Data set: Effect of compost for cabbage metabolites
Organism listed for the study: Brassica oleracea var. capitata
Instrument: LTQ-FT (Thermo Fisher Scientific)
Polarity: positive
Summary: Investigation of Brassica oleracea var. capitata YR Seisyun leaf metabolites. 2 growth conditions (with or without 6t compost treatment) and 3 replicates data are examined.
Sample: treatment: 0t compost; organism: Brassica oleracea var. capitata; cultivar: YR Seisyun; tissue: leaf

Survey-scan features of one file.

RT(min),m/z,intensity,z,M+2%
31.83,308.000,1.6e4,-,-
31.83,266.227,8.3e3,-,-
31.87,224.185,1.3e4,-,-
31.87,540.593,9.8e3,-,-
31.90,249.206,1.6e4,-,-
31.90,379.045,7.2e3,-,-
31.94,315.093,1.2e4,-,-
31.98,189.016,1.1e4,-,-
31.98,693.449,9.4e3,-,-
32.01,266.232,3.9e4,-,-
32.01,377.032,1.7e4,-,-
32.01,469.361,8.0e3,-,-
32.05,236.182,2.4e4,-,-
32.05,843.453,1.5e4,-,-
32.05,224.185,1.4e4,-,-
32.05,1123.749,6.8e3,-,-
32.08,142.097,1.2e4,-,-
32.08,1118.794,9.1e3,-,-
32.08,195.087,6.7e3,-,-
32.12,381.035,3.4e4,-,-
32.12,926.467,1.7e4,-,-
32.12,188.020,1.2e4,-,-
32.12,241.074,1.1e4,-,-
32.12,405.209,9.3e3,-,-
32.15,249.206,1.8e4,-,-
32.15,1119.765,8.0e3,-,-
32.19,1004.499,2.6e4,-,-
32.19,811.440,1.1e4,-,-
32.19,726.346,9.8e3,-,-
32.19,1124.724,8.3e3,-,-
32.22,308.000,1.7e4,-,-
32.30,309.997,1.2e4,-,-
32.30,142.097,6.8e3,-,-
32.30,376.021,4.6e3,-,-
32.33,117.589,1.3e4,-,-
32.37,380.037,1.8e4,-,-
32.40,188.019,1.9e4,-,-
32.40,315.093,1.2e4,-,-
32.40,609.235,8.9e3,-,-
32.40,267.236,8.5e3,-,-
